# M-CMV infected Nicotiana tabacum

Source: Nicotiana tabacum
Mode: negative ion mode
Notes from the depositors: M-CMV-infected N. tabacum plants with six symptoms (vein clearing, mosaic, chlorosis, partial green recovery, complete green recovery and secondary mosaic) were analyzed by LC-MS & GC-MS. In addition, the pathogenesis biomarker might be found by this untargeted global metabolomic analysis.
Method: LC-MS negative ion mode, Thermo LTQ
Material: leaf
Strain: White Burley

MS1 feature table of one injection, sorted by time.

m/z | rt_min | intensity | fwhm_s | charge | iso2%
229.1 | 1.92 | 2.6e3 | 2 | - | -
342.1 | 1.92 | 2.6e3 | 2 | - | -
244.1 | 1.92 | 2.4e3 | 3 | - | -
385.2 | 1.92 | 2.3e3 | 2 | 1 | -
243.1 | 1.92 | 2.1e3 | 3 | - | -
240.1 | 1.92 | 2.0e3 | 2 | - | -
383.2 | 1.92 | 1.9e3 | 2 | - | -
279.1 | 1.92 | 1.8e3 | 2 | - | -
232.1 | 1.92 | 1.8e3 | 4 | - | -
218.0 | 1.92 | 1.7e3 | 2 | - | -
384.2 | 1.92 | 1.7e3 | 2 | - | -
242.1 | 1.92 | 1.7e3 | 3 | - | -
274.2 | 1.92 | 1.7e3 | 2 | - | -
217.0 | 1.92 | 1.6e3 | 2 | - | -
343.2 | 1.92 | 1.5e3 | 2 | - | -
344.2 | 1.92 | 1.4e3 | 2 | - | -
359.2 | 1.92 | 1.4e3 | 2 | 1 | -
382.2 | 1.92 | 1.4e3 | 2 | - | -
249.1 | 1.92 | 1.4e3 | 6 | - | -
452.2 | 1.92 | 1.3e3 | 3 | - | -
539.4 | 1.92 | 1.3e3 | 2 | - | -
289.2 | 1.92 | 1.3e3 | 3 | - | -
315.2 | 1.92 | 1.2e3 | 2 | - | -
341.3 | 1.92 | 1.1e3 | 2 | - | -
451.3 | 1.92 | 9.8e2 | 4 | - | -
540.5 | 1.92 | 9.2e2 | 1 | - | -
317.3 | 1.92 | 8.9e2 | 2 | - | -
537.4 | 1.92 | 8.6e2 | 1 | - | -
458.3 | 1.92 | 8.1e2 | 3 | - | -
277.2 | 1.92 | 7.7e2 | 4 | - | -
246.1 | 1.92 | 7.1e2 | 4 | - | -
556.5 | 1.92 | 6.8e2 | 3 | - | -
231.0 | 1.92 | 3.6e3 | 2 | - | -
358.2 | 1.92 | 2.3e3 | 2 | - | -
228.1 | 1.92 | 1.5e3 | 2 | - | -
215.1 | 1.92 | 8.5e2 | 4 | - | -
234.1 | 1.92 | 8.3e2 | 3 | - | -
381.2 | 1.92 | 7.8e2 | 2 | - | -
307.1 | 1.93 | 3.4e3 | 2 | 1 | -
233.1 | 1.93 | 1.5e3 | 3 | - | -
270.1 | 1.94 | 3.7e3 | 2 | 1 | -
247.0 | 1.94 | 1.1e3 | 3 | - | -
235.1 | 1.94 | 8.5e2 | 4 | - | -
258.2 | 1.95 | 3.0e3 | 2 | - | -
222.1 | 1.95 | 2.9e3 | 3 | - | -
236.1 | 1.95 | 2.2e3 | 2 | - | -
369.0 | 1.95 | 1.6e3 | 2 | - | -
209.9 | 1.95 | 1.4e3 | 2 | - | -
248.1 | 1.95 | 1.2e3 | 4 | - | -
224.0 | 1.95 | 9.8e2 | 3 | - | -
333.1 | 1.95 | 8.9e2 | 3 | 1 | -
351.1 | 1.95 | 7.9e2 | 3 | - | -
457.3 | 1.95 | 7.0e2 | 3 | - | -
260.1 | 1.95 | 6.8e2 | 2 | - | -
353.1 | 1.96 | 2.4e3 | 2 | 1 | -
403.2 | 1.96 | 1.7e3 | 2 | - | -
551.2 | 1.96 | 1.6e3 | 2 | 1 | -
398.8 | 1.96 | 1.5e3 | 4 | - | -
175.9 | 1.96 | 1.1e3 | 2 | - | -
399.8 | 1.96 | 7.0e2 | 2 | - | -
398.3 | 1.96 | 1.1e3 | 6 | - | -
414.3 | 1.96 | 7.4e2 | 3 | - | -
208.0 | 1.96 | 7.4e2 | 2 | - | -
544.1 | 1.97 | 9.0e2 | 2 | - | -
265.2 | 1.98 | 3.1e3 | 2 | - | -
515.2 | 1.98 | 2.2e3 | 3 | 1 | -
335.2 | 1.98 | 1.2e3 | 3 | - | -
327.1 | 1.99 | 2.4e3 | 2 | 1 | -
331.1 | 1.99 | 1.7e3 | 2 | - | -
266.1 | 1.99 | 1.3e3 | 2 | - | -
329.1 | 2.00 | 1.3e3 | 3 | - | -
374.2 | 2.00 | 8.6e2 | 4 | - | -
206.2 | 2.00 | 8.1e2 | 7 | - | -
278.2 | 2.01 | 4.0e3 | 2 | - | -
504.1 | 2.01 | 2.9e3 | 2 | 1 | -
431.2 | 2.01 | 2.5e3 | 2 | 1 | 15
241.1 | 2.02 | 5.2e3 | 2 | - | -
481.3 | 2.02 | 1.3e3 | 5 | 1 | -
377.2 | 2.02 | 1.1e3 | 2 | - | -
401.1 | 2.02 | 9.5e2 | 2 | - | -
506.2 | 2.02 | 9.4e2 | 4 | 1 | -
373.1 | 2.02 | 7.5e2 | 12 | - | -
481.1 | 2.03 | 1.1e3 | 3 | 1 | -
240.3 | 2.03 | 8.2e2 | 6 | - | -
436.3 | 2.04 | 3.5e3 | 2 | 1 | 14
403.2 | 2.04 | 2.3e3 | 2 | 1 | -
315.2 | 2.04 | 1.4e3 | 3 | - | -
345.1 | 2.04 | 1.1e3 | 3 | - | -
295.0 | 2.04 | 1.0e3 | 2 | - | -
275.0 | 2.04 | 8.5e2 | 2 | - | -
251.1 | 2.05 | 2.8e3 | 2 | 1 | -
358.3 | 2.05 | 7.9e2 | 3 | - | -
366.9 | 2.05 | 6.9e2 | 5 | - | -
160.3 | 2.05 | 1.2e3 | 5 | - | -
277.1 | 2.05 | 9.4e2 | 6 | - | -
458.4 | 2.05 | 7.5e2 | 4 | 1 | -
286.3 | 2.06 | 1.3e3 | 2 | - | -
487.2 | 2.06 | 8.5e2 | 3 | - | -
454.0 | 2.07 | 3.1e3 | 2 | 1 | -
504.3 | 2.07 | 3.0e3 | 2 | 1 | -
410.1 | 2.07 | 1.7e3 | 2 | - | -
382.3 | 2.07 | 1.5e3 | 2 | - | -
769.2 | 2.07 | 1.5e3 | 1 | - | -
292.2 | 2.07 | 1.4e3 | 2 | - | -
178.2 | 2.07 | 1.3e3 | 6 | - | -
488.3 | 2.07 | 1.1e3 | 4 | - | -
489.2 | 2.07 | 9.1e2 | 3 | 1 | -
319.3 | 2.07 | 9.0e2 | 8 | - | -
363.2 | 2.07 | 8.4e2 | 5 | - | -
234.1 | 2.07 | 6.9e2 | 2 | - | -
293.2 | 2.07 | 6.7e2 | 4 | - | -
449.2 | 2.08 | 1.5e3 | 2 | 1 | -
156.0 | 2.08 | 1.2e3 | 3 | - | -
499.2 | 2.08 | 8.5e2 | 10 | - | -
287.2 | 2.08 | 7.6e2 | 4 | - | -
216.1 | 2.08 | 6.8e2 | 1 | - | -
347.0 | 2.09 | 8.4e2 | 6 | - | -
411.3 | 2.10 | 1.6e3 | 1 | - | -
543.9 | 2.11 | 2.7e3 | 2 | - | -
182.0 | 2.12 | 2.9e3 | 2 | - | -
289.2 | 2.12 | 2.5e3 | 2 | - | -
337.1 | 2.12 | 1.1e3 | 2 | - | -
344.4 | 2.12 | 9.9e2 | 2 | - | -
372.1 | 2.12 | 7.6e2 | 3 | - | -
315.3 | 2.13 | 1.5e3 | 2 | - | -
592.3 | 2.13 | 1.3e3 | 3 | - | -
221.1 | 2.13 | 1.1e3 | 3 | - | -
295.6 | 2.13 | 8.1e2 | 1 | - | -
386.2 | 2.13 | 7.5e2 | 11 | - | -
220.2 | 2.13 | 6.9e2 | 8 | - | -
288.2 | 2.14 | 1.4e3 | 3 | - | -
267.1 | 2.14 | 1.2e3 | 3 | - | -
321.1 | 2.14 | 6.7e2 | 7 | - | -
595.3 | 2.14 | 1.1e3 | 2 | - | -
471.1 | 2.14 | 9.7e2 | 2 | - | -
401.2 | 2.14 | 8.5e2 | 3 | - | -
272.1 | 2.15 | 1.9e3 | 2 | - | -
290.2 | 2.15 | 6.7e2 | 5 | - | -
188.2 | 2.16 | 5.1e3 | 2 | - | -
248.1 | 2.16 | 2.5e3 | 3 | - | -
367.3 | 2.16 | 2.5e3 | 2 | - | -
529.2 | 2.16 | 2.3e3 | 1 | - | -
222.0 | 2.16 | 1.9e3 | 4 | - | -
308.0 | 2.16 | 1.4e3 | 3 | - | -
262.2 | 2.16 | 1.3e3 | 4 | - | -
880.5 | 2.16 | 7.8e2 | 2 | - | -
895.5 | 2.16 | 7.2e2 | 2 | - | -
201.2 | 2.17 | 6.1e3 | 2 | 1 | -
627.9 | 2.17 | 4.8e3 | 1 | - | -
292.1 | 2.17 | 4.6e3 | 2 | 1 | -
856.9 | 2.17 | 2.4e3 | 2 | - | -
331.2 | 2.17 | 1.9e3 | 2 | - | -
872.7 | 2.17 | 1.3e3 | 2 | - | -
859.7 | 2.17 | 8.4e2 | 5 | - | -
342.2 | 2.17 | 7.2e2 | 3 | - | -
624.0 | 2.17 | 6.2e3 | 3 | - | -
647.5 | 2.17 | 5.9e3 | 2 | - | -
414.6 | 2.17 | 5.0e3 | 2 | - | -
938.7 | 2.17 | 4.6e3 | 1 | - | -
455.2 | 2.17 | 4.4e3 | 2 | 1 | -
253.2 | 2.17 | 3.5e3 | 2 | - | -
438.4 | 2.17 | 3.4e3 | 2 | - | -
446.3 | 2.17 | 2.0e3 | 2 | 1 | -
291.4 | 2.17 | 1.7e3 | 2 | - | -
855.7 | 2.17 | 1.6e3 | 2 | - | -
266.1 | 2.17 | 1.6e3 | 4 | - | -
307.5 | 2.17 | 1.5e3 | 4 | - | -
279.9 | 2.17 | 1.4e3 | 4 | - | -
246.1 | 2.17 | 1.4e3 | 3 | - | -
263.2 | 2.17 | 1.1e3 | 3 | - | -
271.2 | 2.17 | 9.4e2 | 4 | - | -
244.1 | 2.17 | 9.2e2 | 5 | - | -
517.0 | 2.17 | 9.2e2 | 3 | - | -
395.2 | 2.17 | 8.2e2 | 3 | - | -
321.3 | 2.17 | 7.7e2 | 3 | - | -
652.5 | 2.17 | 7.5e2 | 2 | - | -
879.5 | 2.17 | 6.9e2 | 3 | - | -
478.3 | 2.17 | 6.9e2 | 5 | - | -
238.2 | 2.17 | 6.7e2 | 6 | - | -
663.5 | 2.18 | 1.3e3 | 4 | - | -
230.1 | 2.18 | 1.3e3 | 4 | - | -
646.4 | 2.18 | 1.2e3 | 3 | - | -
302.1 | 2.18 | 7.5e2 | 3 | - | -
412.2 | 2.18 | 7.0e2 | 5 | - | -
231.1 | 2.19 | 1.9e3 | 5 | - | -
396.2 | 2.19 | 7.8e2 | 2 | - | -
278.2 | 2.19 | 7.2e2 | 2 | - | -
335.2 | 2.20 | 9.6e2 | 2 | - | -
286.3 | 2.20 | 8.1e2 | 3 | - | -
434.4 | 2.20 | 6.7e2 | 2 | - | -
735.0 | 2.21 | 7.1e2 | 2 | 1 | -
288.9 | 2.21 | 4.3e3 | 3 | - | -
245.0 | 2.21 | 2.3e3 | 2 | - | -
311.2 | 2.21 | 9.4e2 | 4 | - | -
423.2 | 2.22 | 2.2e3 | 2 | - | -
457.3 | 2.22 | 1.2e3 | 2 | 1 | -
156.1 | 2.22 | 8.2e2 | 17 | - | -
449.2 | 2.23 | 1.6e3 | 3 | 1 | -
546.9 | 2.23 | 8.4e2 | 1 | 1 | -
247.1 | 2.24 | 1.8e3 | 2 | - | -
